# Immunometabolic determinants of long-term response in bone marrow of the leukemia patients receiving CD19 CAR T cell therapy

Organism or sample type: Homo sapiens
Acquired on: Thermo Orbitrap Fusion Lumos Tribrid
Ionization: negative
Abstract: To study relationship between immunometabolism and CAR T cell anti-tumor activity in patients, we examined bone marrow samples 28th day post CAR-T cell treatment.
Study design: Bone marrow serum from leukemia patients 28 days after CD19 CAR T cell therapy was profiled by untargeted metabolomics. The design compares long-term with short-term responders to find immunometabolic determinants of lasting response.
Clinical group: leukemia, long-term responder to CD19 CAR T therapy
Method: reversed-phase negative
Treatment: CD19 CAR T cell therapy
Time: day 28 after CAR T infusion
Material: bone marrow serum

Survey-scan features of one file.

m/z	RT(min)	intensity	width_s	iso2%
387.0007	4.17	2.8e5	10	-
310.0010	4.17	2.5e5	9	-
431.0813	4.17	2.2e5	5	22
558.1636	4.17	2.1e5	4	-
317.0167	4.18	3.3e5	8	-
294.0298	4.18	3.0e5	8	-
316.0149	4.18	2.9e5	9	-
385.9976	4.18	2.5e5	10	-
506.0743	4.18	2.3e5	6	-
475.0767	4.18	2.6e5	6	-
225.8975	4.31	3.5e5	92	-
165.0418	4.32	2.1e5	9	-
116.9473	4.53	2.3e5	224	-
215.8686	4.64	3.7e5	88	-
202.9133	4.68	4.8e5	92	-
171.9413	4.68	2.5e5	255	-
121.0445	4.71	2.8e5	8	-
205.8398	4.73	4.5e5	82	-
207.8368	4.73	4.3e5	86	-
190.9047	4.73	2.4e5	91	-
121.0445	4.81	2.8e5	6	-
352.8749	4.90	3.0e5	88	-
188.9077	4.91	5.9e5	91	-
162.8392	4.91	4.9e5	90	31
195.8112	4.91	3.1e5	44	-
196.9413	4.92	1.1e6	94	-
197.9404	4.92	1.0e6	94	-
114.9517	4.92	9.2e5	220	-
248.9189	4.92	7.5e5	92	-
200.9332	4.92	7.5e5	95	-
199.9364	4.92	6.2e5	94	-
142.9466	4.92	5.7e5	94	-
160.8422	4.92	4.9e5	91	-
278.8742	4.92	4.6e5	88	-
144.9424	4.92	3.1e5	94	-
196.9573	4.92	2.4e5	91	-
217.8656	4.92	2.2e5	88	-
197.8082	4.93	4.2e5	10	-
315.8642	4.93	3.8e5	91	-
328.8947	4.94	2.4e5	92	-
121.0445	5.02	3.0e5	17	-
266.9238	5.02	2.0e5	92	-
227.9974	5.17	2.2e5	6	-
293.1146	5.17	2.1e5	3	-
154.9466	5.23	3.7e5	96	-
309.1096	5.30	4.1e5	3	-
170.8334	5.32	2.2e5	91	-
284.0888	5.34	3.2e5	3	-
219.8456	5.34	3.0e5	89	-
131.0350	5.34	2.8e5	6	-
256.9553	5.37	3.0e5	93	-
158.0824	5.38	5.2e5	3	-
117.0558	5.43	4.0e5	4	-
257.8193	5.43	3.5e5	88	-
195.0527	5.43	3.4e5	2	-
224.9887	5.43	2.3e5	3	-
224.0544	5.44	6.4e5	3	-
255.8223	5.44	3.9e5	88	-
263.9996	5.44	2.6e5	3	-
279.0987	5.47	9.2e5	3	-
398.1686	5.48	2.8e5	3	-
262.0334	5.49	2.5e5	3	-
347.9844	5.49	2.4e5	3	-
188.0929	5.50	2.2e5	3	-
225.0882	5.52	2.3e5	3	-
221.8426	5.53	2.0e5	89	-
627.2389	5.54	5.5e5	3	-
361.1255	5.54	4.3e5	2	-
218.1034	5.56	8.8e5	2	-
382.1005	5.57	4.1e5	2	-
121.0445	5.58	3.3e5	35	-
310.1159	5.58	3.0e5	2	-
334.9116	5.60	2.9e5	91	-
269.1143	5.62	2.6e5	2	-
298.0414	5.62	2.3e5	3	-
580.1506	5.64	5.3e5	2	-
513.1953	5.65	6.0e5	2	-
147.0663	5.68	2.9e5	3	-
253.1195	5.68	2.0e5	2	-
218.9969	5.70	2.9e5	4	-
756.2813	5.71	5.8e5	2	-
224.9885	5.72	9.3e5	3	8
185.0432	5.72	7.8e5	3	-
298.9890	5.72	3.7e5	3	-
247.0137	5.72	2.8e5	3	-
261.9781	5.72	2.8e5	3	-
186.0772	5.72	2.8e5	3	-
257.1009	5.72	2.1e5	2	-
325.0411	5.72	2.0e5	2	-
303.0723	5.74	3.8e5	3	-
309.0455	5.74	2.0e5	2	-
104.7057	5.76	3.7e5	3	-
121.0444	5.76	3.2e5	26	-
411.0680	5.76	2.8e5	3	-
149.0278	5.76	2.7e5	3	-
986.3082	5.76	2.3e5	3	-
512.6234	5.76	2.2e5	3	-
116.0505	5.77	1.1e6	2	-
261.0410	5.77	9.2e5	3	33
492.6507	5.77	8.9e5	2	-
603.6781	5.77	8.6e5	2	-
655.2268	5.77	7.6e5	2	-
614.6689	5.77	7.5e5	2	-
333.0406	5.77	6.0e5	3	-
142.0662	5.77	5.9e5	2	-
665.1815	5.77	5.4e5	2	-
331.0218	5.77	5.4e5	3	10
552.0949	5.77	5.2e5	2	-
710.1794	5.77	5.1e5	2	-
599.1700	5.77	5.1e5	2	-
489.1065	5.77	5.1e5	2	-
348.0051	5.77	5.0e5	3	-
583.0929	5.77	4.8e5	3	-
231.0874	5.77	4.5e5	4	-
491.1249	5.77	4.4e5	2	-
355.0254	5.77	4.3e5	3	-
356.0248	5.77	4.3e5	3	-
329.0262	5.77	4.3e5	3	-
741.1778	5.77	4.3e5	2	-
349.0126	5.77	4.3e5	3	28
506.0888	5.77	4.2e5	2	-
649.2099	5.77	4.0e5	2	-
489.6432	5.77	4.0e5	2	-
225.0645	5.77	4.0e5	3	-
497.1422	5.77	4.0e5	3	-
514.1097	5.77	3.6e5	2	-
501.1349	5.77	3.5e5	3	-
497.6272	5.77	3.5e5	2	-
497.1241	5.77	3.4e5	2	-
500.6350	5.77	3.3e5	3	-
469.1000	5.77	3.2e5	2	-
507.0959	5.77	3.2e5	2	-
365.1352	5.77	2.8e5	3	-
513.1099	5.77	2.8e5	2	-
487.1125	5.77	2.7e5	2	-
1004.2728	5.77	2.6e5	3	-
194.0458	5.77	2.6e5	2	-
394.0104	5.77	2.3e5	3	-
497.0681	5.77	2.3e5	2	-
204.0799	5.77	2.3e5	2	-
727.7049	5.77	2.1e5	2	-
602.6793	5.77	2.1e5	2	-
523.1413	5.77	2.0e5	2	-
565.0877	5.77	2.0e5	2	-
445.1286	5.77	2.0e5	2	-
317.0631	5.77	2.0e5	3	-
152.1168	5.78	6.4e5	4	-
425.0086	5.78	4.4e5	4	-
339.0574	5.78	3.2e5	4	-
354.1195	5.79	2.5e5	2	-
176.0387	5.79	3.9e5	3	-
278.8741	5.80	2.4e5	34	-
471.1616	5.81	6.8e5	2	-
248.9189	5.81	6.2e5	36	-
202.9133	5.81	4.0e5	37	-
211.0612	5.81	2.1e5	3	-
227.9974	5.83	2.7e5	3	-
147.0663	5.83	2.6e5	3	-
279.0986	5.85	9.3e5	2	-
324.0728	5.85	6.3e5	3	-
261.0881	5.85	6.1e5	2	-
331.0609	5.85	4.3e5	3	-
301.0809	5.85	3.0e5	2	-
249.0381	5.87	3.5e5	3	-
135.0452	5.87	2.6e5	3	-
163.0402	5.87	2.2e5	3	-
288.9834	5.87	2.2e5	3	-
324.0571	5.88	4.1e5	2	-
315.0414	5.88	2.6e5	2	-
484.1729	5.90	4.3e5	3	-
254.0647	5.90	3.6e5	3	-
294.0102	5.90	3.4e5	3	-
324.0728	5.91	3.1e5	2	-
259.1299	5.92	2.4e5	2	-
370.0781	5.94	3.0e5	3	-
299.1251	5.95	2.4e5	2	-
578.1601	5.96	3.7e5	3	17
411.1275	5.96	3.3e5	2	-
206.9726	5.97	8.1e5	91	-
180.9735	5.97	6.0e5	282	-
178.9778	5.97	4.9e5	52	-
215.8685	5.97	4.7e5	31	-
188.9077	5.97	4.5e5	35	-
125.8732	5.97	2.1e5	31	-
197.8081	5.98	5.8e5	3	-
205.8397	5.98	4.8e5	5	-
225.8974	5.98	4.5e5	90	-
195.8111	5.98	4.3e5	3	-
256.9552	5.98	4.3e5	29	-
207.8368	5.98	4.2e5	5	-
217.8656	5.98	2.7e5	31	-
199.8050	5.98	2.7e5	3	-
229.8743	5.98	2.6e5	84	-
143.0714	6.00	4.7e5	3	-
209.0431	6.00	2.7e5	3	-
187.0613	6.01	3.1e5	3	-
281.1118	6.02	2.6e5	3	-
277.0863	6.04	1.1e6	3	-
166.1325	6.04	9.8e5	2	-
232.0650	6.04	2.4e5	3	-
298.1410	6.04	8.6e5	3	-
903.4698	6.04	2.5e5	2	-
158.0823	6.06	4.1e5	3	-
230.9970	6.08	3.4e5	3	-
822.2921	6.09	2.8e5	3	-
334.9115	6.13	2.5e5	35	-
142.0663	6.14	1.3e6	2	-
186.0561	6.14	9.7e5	3	-
293.1145	6.15	7.0e5	3	-
328.1516	6.16	3.9e5	2	-
323.0809	6.17	3.0e5	3	-
160.8421	6.18	4.8e5	82	-
173.0820	6.18	2.1e5	4	-
258.0441	6.20	1.3e6	3	-
309.1194	6.20	4.0e5	2	-
188.0354	6.20	2.6e5	3	-
144.0455	6.20	2.5e5	3	-
371.0984	6.23	1.3e6	3	-
170.8333	6.23	2.4e5	76	-
393.0806	6.23	2.0e5	3	-
283.1163	6.24	3.1e5	3	-
624.0420	6.29	4.0e5	2	-
453.0426	6.29	2.2e5	3	-
330.0291	6.31	4.7e5	3	-
308.0778	6.31	4.2e5	2	-
339.1661	6.31	3.7e5	3	-
601.7773	6.32	1.3e6	2	-
437.1682	6.32	3.3e5	2	-
612.7680	6.32	2.0e5	2	-
673.8039	6.33	6.0e5	2	-
261.1244	6.34	2.5e5	3	-
630.2880	6.34	2.3e5	2	-
1018.4958	6.34	2.3e5	2	-
766.8354	6.35	1.1e6	3	-
165.0194	6.35	7.8e5	10	-
171.0122	6.36	7.5e5	3	-
353.1453	6.36	5.7e5	2	-
159.0663	6.37	6.2e5	6	-
363.1199	6.37	2.9e5	3	-
188.0929	6.37	2.6e5	3	-
134.0611	6.38	5.3e5	3	-
330.0961	6.38	5.1e5	3	-
246.0384	6.38	4.3e5	3	-
589.2719	6.38	3.8e5	3	-
332.1254	6.38	2.4e5	3	-
331.9893	6.38	2.0e5	3	-
281.1006	6.38	1.1e6	3	-
319.9837	6.38	8.5e5	4	-
259.0136	6.38	5.0e5	4	-
187.0144	6.38	3.6e5	4	-
260.0962	6.38	2.9e5	2	-
367.0513	6.38	2.8e5	3	-
274.9859	6.38	2.3e5	4	-
404.0415	6.38	2.3e5	3	-
265.0307	6.38	2.0e5	4	-
299.9262	6.38	2.0e5	3	-
349.9085	6.38	2.0e5	3	-
259.1186	6.39	1.1e6	3	-
742.3082	6.39	4.5e5	2	-
415.1490	6.41	3.2e5	3	-
241.1195	6.41	2.3e5	3	-
325.0311	6.42	2.0e5	2	-
527.2148	6.43	1.1e6	2	-
417.0423	6.43	1.0e6	3	-
363.0288	6.43	8.3e5	3	17
371.0364	6.43	7.6e5	3	-
127.0513	6.43	6.3e5	2	-
362.0207	6.43	5.8e5	3	-
393.0618	6.43	5.1e5	3	-
321.0625	6.43	5.1e5	3	36
399.0788	6.43	4.8e5	2	-
197.8080	6.43	4.1e5	6	-
454.0321	6.43	3.8e5	3	-
195.8110	6.43	3.7e5	5	-
423.9457	6.43	3.5e5	2	-
408.0265	6.43	3.2e5	3	-
425.9427	6.43	3.1e5	2	-
131.0713	6.43	2.9e5	3	-
128.0353	6.43	2.9e5	3	-
199.8050	6.43	2.2e5	5	-
176.9980	6.43	2.2e5	88	-
238.0697	6.44	9.2e5	2	-
324.0206	6.44	8.2e5	2	-
361.0101	6.44	5.6e5	2	-
383.1922	6.44	4.8e5	3	-
162.8392	6.44	4.7e5	82	-
371.0984	6.44	3.3e5	3	-
300.0403	6.44	2.8e5	2	-
974.9675	6.44	2.4e5	2	-
910.4457	6.44	2.2e5	2	-
305.0339	6.46	2.3e5	3	-
261.0074	6.48	1.2e6	3	-
747.3691	6.49	9.4e5	3	-
397.1718	6.49	3.6e5	3	-
817.8099	6.50	4.3e5	3	-
653.1369	6.52	5.4e5	4	8
217.1081	6.52	3.9e5	3	-
259.1186	6.53	9.0e5	3	-
782.2911	6.53	3.0e5	3	-
218.9969	6.54	7.5e5	3	-
241.1194	6.54	4.6e5	3	-
277.1557	6.55	2.6e5	2	-
162.9825	6.55	2.4e5	84	-
427.2188	6.56	3.0e5	2	-
757.8305	6.57	1.4e6	2	-
121.0295	6.57	3.2e5	31	-
1402.3349	6.57	2.5e5	2	-
302.1148	6.58	9.3e5	2	-
275.0231	6.58	8.1e5	3	-
1402.0021	6.58	2.5e5	2	-
257.1031	6.58	2.2e5	7	-
273.0074	6.59	3.1e5	3	-
555.1939	6.60	5.9e5	3	-
1111.3948	6.60	2.5e5	3	-
319.9837	6.61	1.1e6	5	-
259.0136	6.61	6.7e5	4	6
187.0144	6.61	4.9e5	4	-
367.0513	6.61	4.7e5	3	-
404.0415	6.61	4.1e5	3	-
575.1670	6.61	3.5e5	3	-
236.9884	6.61	3.3e5	4	-
343.0712	6.61	3.0e5	3	-
309.9550	6.61	2.9e5	3	-
274.9859	6.61	2.9e5	5	-
273.9781	6.61	2.8e5	5	-
265.0306	6.61	2.6e5	5	-
349.0883	6.61	2.4e5	3	-
349.9085	6.62	3.4e5	3	-
299.9262	6.62	3.0e5	3	-
558.1000	6.62	3.0e5	3	-
351.9056	6.62	2.4e5	3	-
289.8974	6.62	2.2e5	3	-
291.8944	6.62	2.1e5	3	-
364.0473	6.63	1.1e6	3	-
215.1285	6.63	2.0e5	3	-
255.8222	6.64	7.5e5	10	-
257.8192	6.64	6.9e5	15	-
219.8455	6.64	5.1e5	76	-
197.8080	6.64	4.1e5	6	-
195.8110	6.64	2.9e5	6	-
604.1679	6.64	2.5e5	2	-
199.8050	6.64	2.2e5	6	-
259.8161	6.64	2.2e5	29	-
365.9403	6.65	7.2e5	4	10
131.0712	6.65	3.7e5	2	-
425.0118	6.65	2.4e5	4	-
132.0454	6.65	2.2e5	4	-
681.9857	6.65	2.0e5	3	-
269.9608	6.66	3.7e5	5	-
296.9800	6.66	2.9e5	5	-
341.9602	6.66	2.8e5	4	-
356.9247	6.66	2.4e5	4	-
347.9772	6.66	2.3e5	4	-
545.1972	6.66	2.3e5	2	-
131.0713	6.67	1.0e6	4	-
379.1275	6.67	6.0e5	2	-
419.0731	6.67	2.3e5	2	-
456.0629	6.67	2.3e5	2	-
265.8509	6.67	2.0e5	83	-
221.8425	6.68	3.3e5	79	-
688.7853	6.69	9.0e5	2	-
523.7261	6.70	1.3e6	2	-
215.0923	6.70	1.1e6	3	-
1048.4595	6.70	7.4e5	3	15
186.1136	6.70	5.1e5	3	-
171.1027	6.70	3.4e5	2	-
243.1238	6.70	2.5e5	3	-
552.2370	6.71	6.5e5	2	-
171.0663	6.71	3.0e5	4	-
319.1401	6.71	2.1e5	3	-
172.0980	6.71	2.0e5	2	-
280.9929	6.72	6.4e5	3	-
282.9912	6.72	5.8e5	2	-
321.1557	6.72	3.2e5	2	-
209.0455	6.73	6.7e5	3	-
274.1118	6.73	2.3e5	3	-
131.0714	6.74	1.0e6	3	-
350.1511	6.74	2.5e5	2	-
862.3954	6.75	8.0e5	3	-
664.2580	6.75	5.3e5	3	-
243.1350	6.75	3.0e5	3	-
542.1054	6.75	2.4e5	2	-
391.0419	6.76	2.0e5	2	-
217.1081	6.77	1.0e6	3	-
264.0877	6.77	3.6e5	2	-
357.0875	6.77	2.1e5	3	-
653.1369	6.78	8.6e5	2	-
919.4170	6.78	4.7e5	3	-
456.2009	6.79	2.3e5	3	-
969.3598	6.80	4.5e5	2	-
172.0980	6.82	3.3e5	3	-
188.9981	6.84	3.1e5	61	-
489.2133	6.85	3.1e5	2	-
495.2238	6.85	1.1e6	2	-
598.2524	6.85	9.6e5	3	-
351.0698	6.85	6.2e5	2	-
195.0639	6.85	4.1e5	3	-
261.1343	6.85	4.0e5	4	-
428.0052	6.85	2.2e5	2	-
194.0459	6.85	2.1e5	3	-
